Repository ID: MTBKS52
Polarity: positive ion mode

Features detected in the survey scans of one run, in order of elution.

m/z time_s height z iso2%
529.400 880 2.2e1 - -
568.594 880 1.1e1 - -
548.516 880 1.1e1 - -
618.592 880 1.1e1 - -
506.469 880 1.7e1 - -
635.646 880 9.1e0 - -
521.502 880 8.1e0 - -
142.993 881 2.3e1 - -
616.586 881 9.3e0 - -
604.574 881 1.6e1 - -
639.158 882 1.1e1 - -
478.441 882 9.1e0 - -
140.958 882 8.7e0 - -
580.581 882 2.0e1 - -
494.480 882 1.8e1 - -
633.419 882 1.1e1 - -
113.968 882 1.1e1 - -
271.092 883 1.4e1 - -
141.986 883 3.8e1 - -
270.100 883 1.9e1 - -
496.471 883 1.9e1 - -
636.648 883 1.6e1 - -
554.569 883 1.1e1 - -
637.630 883 9.1e0 - -
448.258 884 2.5e1 - -
564.551 884 1.7e1 - -
335.270 884 1.2e1 - -
165.991 884 1.6e1 - -
576.551 884 1.3e1 - -
538.535 885 1.7e1 - -
530.459 885 1.0e1 - -
147.959 885 8.1e0 - -
508.487 885 2.3e1 1 -
622.640 885 2.1e1 - -
566.562 885 2.1e1 - -
540.559 885 1.6e1 - -
383.186 885 1.1e1 - -
186.988 886 4.2e1 - -
578.563 886 1.7e1 - -
256.916 886 1.5e1 - -
286.911 886 1.5e1 - -
546.503 886 1.5e1 - -
642.592 886 1.1e1 - -
506.269 886 1.0e1 - -
520.485 887 2.2e1 - -
624.649 887 1.5e1 - -
618.596 887 1.4e1 - -
102.132 887 1.2e1 - -
245.886 887 2.9e1 - -
726.477 887 1.3e1 - -
110.023 888 2.0e1 - -
592.587 888 1.8e1 - -
534.509 888 1.7e1 - -
590.568 888 1.3e1 - -
504.460 888 1.1e1 - -
658.532 888 9.1e0 - -
284.919 888 3.3e1 - -
603.559 888 1.5e1 - -
524.519 888 1.2e1 - -
442.447 888 9.1e0 - -
497.501 888 9.1e0 - -
482.480 889 1.7e1 - -
314.285 889 1.6e1 - -
610.625 889 1.6e1 - -
291.889 889 9.7e0 - -
336.314 889 9.3e0 - -
291.615 889 9.1e0 - -
182.969 889 4.4e1 - -
494.475 889 2.2e1 - -
141.962 889 1.9e1 - -
167.987 889 8.1e0 - -
512.421 890 1.1e1 - -
149.028 890 8.1e0 - -
144.982 890 2.1e1 - -
582.593 890 1.7e1 - -
449.277 891 1.7e1 - -
380.336 891 1.4e1 - -
137.969 891 1.2e1 - -
535.526 891 1.1e1 - -
541.203 891 3.0e1 - -
560.524 891 1.4e1 - -
532.489 891 1.4e1 - -
492.462 891 1.3e1 - -
636.640 891 1.3e1 - -
101.967 891 1.2e1 - -
154.973 891 9.1e0 - -
668.613 891 8.5e0 - -
576.538 892 2.2e1 - -
241.887 892 2.0e1 - -
453.793 892 1.9e1 - -
604.591 892 1.9e1 - -
562.529 892 1.7e1 - -
548.523 892 1.6e1 - -
639.159 892 1.2e1 - -
600.428 892 8.1e0 - -
522.509 892 2.4e1 - -
520.491 892 1.8e1 - -
543.216 892 1.6e1 - -
509.486 892 1.3e1 - -
746.548 892 9.1e0 - -
239.242 892 9.1e0 - -
568.581 893 2.0e1 - -
492.462 893 1.3e1 - -
586.553 893 1.3e1 - -
618.595 894 1.9e1 - -
506.477 894 1.5e1 - -
514.529 894 1.1e1 - -
641.147 894 9.1e0 - -
730.545 894 9.1e0 - -
648.632 894 1.6e1 - -
246.881 894 1.6e1 - -
113.971 894 1.5e1 - -
100.956 894 1.0e1 - -
577.554 894 9.1e0 - -
543.207 895 2.4e1 - -
538.536 895 2.2e1 - -
632.606 895 2.0e1 - -
550.545 895 2.0e1 - -
602.564 895 1.5e1 - -
311.262 895 9.6e0 - -
467.282 895 3.3e1 - -
223.994 895 2.7e1 - -
616.588 895 1.6e1 - -
658.634 895 1.4e1 - -
537.514 895 1.1e1 - -
612.556 895 9.8e0 - -
539.547 895 8.1e0 - -
186.983 896 4.6e1 - -
552.550 896 3.0e1 - -
534.499 896 2.4e1 - -
286.913 896 2.4e1 - -
635.633 896 1.3e1 - -
101.009 896 1.2e1 - -
103.960 896 1.0e1 - -
672.647 896 9.2e0 - -
507.484 896 8.1e0 - -
541.215 896 5.0e1 - -
522.501 896 2.3e1 - -
578.575 896 2.3e1 - -
508.500 896 2.2e1 - -
633.620 896 1.4e1 - -
597.612 896 8.1e0 - -
447.261 897 1.4e1 - -
643.596 897 9.1e0 - -
102.131 897 9.1e0 - -
223.990 897 3.6e1 - -
165.997 897 2.5e1 - -
449.279 897 2.0e1 - -
644.594 897 1.5e1 - -
453.798 898 2.0e1 - -
539.201 898 1.9e1 - -
605.589 898 1.7e1 - -
567.565 898 1.7e1 - -
632.616 898 1.6e1 - -
631.606 898 1.2e1 - -
284.916 898 4.1e1 - -
241.890 898 2.8e1 - -
100.960 898 2.1e1 - -
244.887 898 1.8e1 - -
636.641 898 1.5e1 - -
652.658 898 1.3e1 - -
600.539 898 1.1e1 - -
495.474 898 1.0e1 - -
144.987 899 3.5e1 - -
536.516 899 2.2e1 - -
622.633 899 2.0e1 - -
526.537 899 1.9e1 - -
117.963 899 1.8e1 - -
687.145 899 1.6e1 - -
454.430 899 1.3e1 - -
507.484 899 8.1e0 - -
145.959 899 3.6e1 - -
142.997 899 3.5e1 - -
245.887 899 3.4e1 - -
314.279 899 3.1e1 - -
580.585 899 2.5e1 - -
546.512 899 2.0e1 - -
631.595 899 1.3e1 - -
304.980 899 1.2e1 - -
586.550 899 1.1e1 - -
590.561 900 2.2e1 - -
156.994 900 1.9e1 - -
512.517 900 1.8e1 - -
553.543 900 1.1e1 - -
537.538 900 1.0e1 - -
302.983 900 3.3e1 - -
575.525 900 1.3e1 - -
637.650 900 1.2e1 - -
102.129 900 1.1e1 - -
618.602 901 2.5e1 - -
578.566 901 2.4e1 - -
508.280 901 2.3e1 - -
167.989 901 1.9e1 - -
313.911 901 1.8e1 - -
650.652 901 1.8e1 - -
660.662 901 1.2e1 - -
245.883 901 3.7e1 - -
592.591 901 3.7e1 - -
165.993 901 3.4e1 - -
522.511 901 2.7e1 - -
582.602 901 1.8e1 - -
580.205 901 1.3e1 - -
457.352 901 1.1e1 - -
485.291 902 2.7e1 - -
102.509 902 1.2e1 - -
645.616 902 9.1e0 - -
550.535 902 3.4e1 1 -
562.542 902 3.3e1 1 -
608.604 902 2.6e1 - -
576.543 902 2.4e1 - -
466.432 902 1.4e1 - -
291.617 902 1.3e1 - -
623.621 902 1.3e1 - -
561.526 902 1.2e1 - -
523.249 902 1.0e1 - -
136.023 902 8.1e0 - -
532.476 903 1.9e1 - -
103.958 903 1.6e1 - -
185.997 903 1.2e1 - -
513.522 903 1.1e1 - -
625.649 903 1.0e1 - -
508.271 903 2.4e1 - -
182.193 903 1.8e1 - -
140.952 903 1.0e1 - -
538.203 903 9.1e0 - -
581.588 904 2.0e1 - -
551.548 904 1.8e1 - -
492.454 904 1.7e1 - -
649.660 904 1.5e1 - -
633.601 904 1.4e1 - -
101.968 904 1.1e1 - -
569.586 904 1.0e1 - -
314.276 904 3.6e1 - -
548.521 904 2.9e1 - -
113.518 904 1.3e1 - -
468.290 904 1.1e1 - -
682.159 904 1.0e1 - -
256.921 905 2.4e1 - -
554.570 905 2.2e1 - -
636.635 905 2.1e1 - -
282.284 905 1.8e1 - -
684.175 905 1.1e1 - -
643.137 905 8.9e0 - -
223.990 905 4.1e1 - -
146.987 905 2.5e1 - -
620.601 905 2.1e1 - -
247.880 905 8.1e0 - -
245.888 906 4.9e1 - -
552.540 906 3.1e1 - -
634.633 906 2.6e1 - -
630.597 906 2.0e1 - -
611.619 906 1.6e1 - -
429.318 906 1.5e1 - -
163.999 906 1.1e1 - -
566.568 906 3.1e1 - -
537.518 906 2.0e1 - -
156.993 906 1.9e1 - -
518.473 906 1.7e1 - -
124.967 906 1.6e1 - -
464.422 906 1.3e1 - -
101.510 907 4.3e1 - -
314.281 907 3.4e1 - -
526.529 907 2.2e1 - -
100.959 907 2.0e1 - -
672.646 907 1.4e1 - -
109.521 907 1.2e1 - -
632.608 907 2.6e1 - -
651.659 907 1.6e1 - -
112.084 907 1.4e1 - -
105.961 907 1.1e1 - -
536.527 908 3.4e1 - -
138.981 908 3.3e1 - -
538.536 908 3.2e1 - -
578.582 908 2.8e1 - -
594.600 908 2.7e1 - -
686.663 908 1.6e1 - -
927.239 908 1.3e1 - -
715.191 908 1.3e1 - -
542.558 908 9.1e0 - -
718.727 908 8.1e0 - -
606.597 908 2.6e1 - -
535.509 908 1.9e1 - -
674.655 908 1.6e1 - -
530.476 908 1.6e1 - -
577.558 908 1.5e1 - -
570.486 908 1.5e1 - -
125.976 908 1.4e1 - -
525.527 908 1.3e1 - -
516.456 908 1.0e1 - -
510.504 909 3.0e1 - -
506.478 909 2.8e1 - -
543.201 909 2.1e1 - -
553.554 909 1.8e1 - -
549.523 909 1.7e1 - -
692.723 909 1.5e1 - -
554.433 909 1.5e1 - -
580.210 909 1.5e1 - -
497.491 909 1.3e1 - -
523.518 909 1.0e1 - -
632.618 909 2.6e1 - -
588.547 909 2.3e1 - -
635.629 909 2.0e1 - -
619.594 909 1.3e1 - -
649.645 909 1.2e1 - -
547.519 909 1.2e1 - -
136.024 909 1.0e1 - -
624.634 910 2.9e1 - -
590.563 910 2.5e1 - -
602.575 910 2.0e1 - -
182.196 910 1.5e1 - -
201.982 910 1.3e1 - -
223.994 910 4.9e1 - -
644.610 910 2.6e1 - -
113.966 910 2.4e1 - -
142.993 911 3.9e1 - -
578.570 911 2.9e1 - -
566.575 911 2.8e1 - -
546.501 911 2.3e1 - -
285.924 911 1.2e1 - -
569.582 911 1.1e1 - -
592.584 911 3.4e1 - -
524.522 911 3.1e1 - -
617.425 911 2.7e1 - -
494.815 911 2.4e1 - -
614.559 911 2.0e1 - -
167.991 911 1.7e1 - -
188.977 911 1.0e1 - -
601.435 911 9.1e0 - -
110.020 912 3.7e1 - -
564.558 912 3.4e1 - -
138.981 912 3.3e1 - -
520.488 912 2.9e1 - -
565.548 912 1.7e1 - -
702.694 912 1.6e1 - -
547.507 912 1.5e1 - -
522.499 912 3.3e1 - -
581.582 912 1.9e1 - -
680.690 912 1.5e1 - -
131.533 912 8.1e0 - -
245.885 913 5.1e1 - -
114.017 913 2.7e1 - -
526.534 913 2.7e1 - -
492.458 913 1.7e1 - -
185.991 913 1.3e1 - -
490.451 913 1.3e1 - -
513.522 913 9.1e0 - -
508.488 913 3.5e1 - -
562.532 913 2.9e1 - -
634.618 913 2.9e1 - -
577.559 913 2.7e1 - -
616.578 913 2.2e1 - -
565.563 913 2.1e1 - -
598.526 913 2.1e1 - -
313.911 913 1.9e1 - -
113.519 913 1.6e1 - -
102.507 913 1.3e1 - -
314.906 913 1.1e1 - -
534.515 914 3.1e1 - -
146.988 914 2.7e1 - -
625.652 914 1.6e1 - -
593.596 914 1.5e1 - -
616.448 914 1.3e1 - -
103.961 914 1.3e1 - -
302.903 914 1.3e1 - -
427.307 914 1.1e1 - -
471.337 914 1.1e1 - -
109.519 914 1.0e1 - -
707.482 914 1.0e1 - -
582.595 914 2.9e1 - -
674.667 914 2.1e1 - -
563.534 914 1.8e1 - -
480.461 914 1.8e1 - -
567.568 914 1.8e1 - -
614.559 914 1.4e1 - -
603.571 914 1.2e1 - -
528.416 914 1.2e1 - -
555.570 914 1.0e1 - -
256.916 915 2.4e1 - -
146.983 915 2.7e1 - -
630.602 915 2.1e1 - -
661.637 915 1.9e1 - -
704.696 915 1.2e1 - -
552.556 916 4.2e1 - -
165.994 916 4.2e1 - -
510.507 916 3.6e1 - -
604.588 916 3.1e1 - -
453.780 916 2.8e1 - -
582.605 916 2.3e1 - -
658.627 916 2.3e1 - -
621.623 916 1.7e1 - -
454.435 916 1.5e1 - -
575.529 916 1.5e1 - -
668.600 916 1.1e1 - -
183.965 916 1.1e1 - -
689.674 916 1.0e1 - -
566.566 916 3.8e1 - -
578.560 916 3.2e1 - -
662.662 916 2.5e1 - -
494.476 916 2.1e1 - -
672.656 916 1.7e1 - -
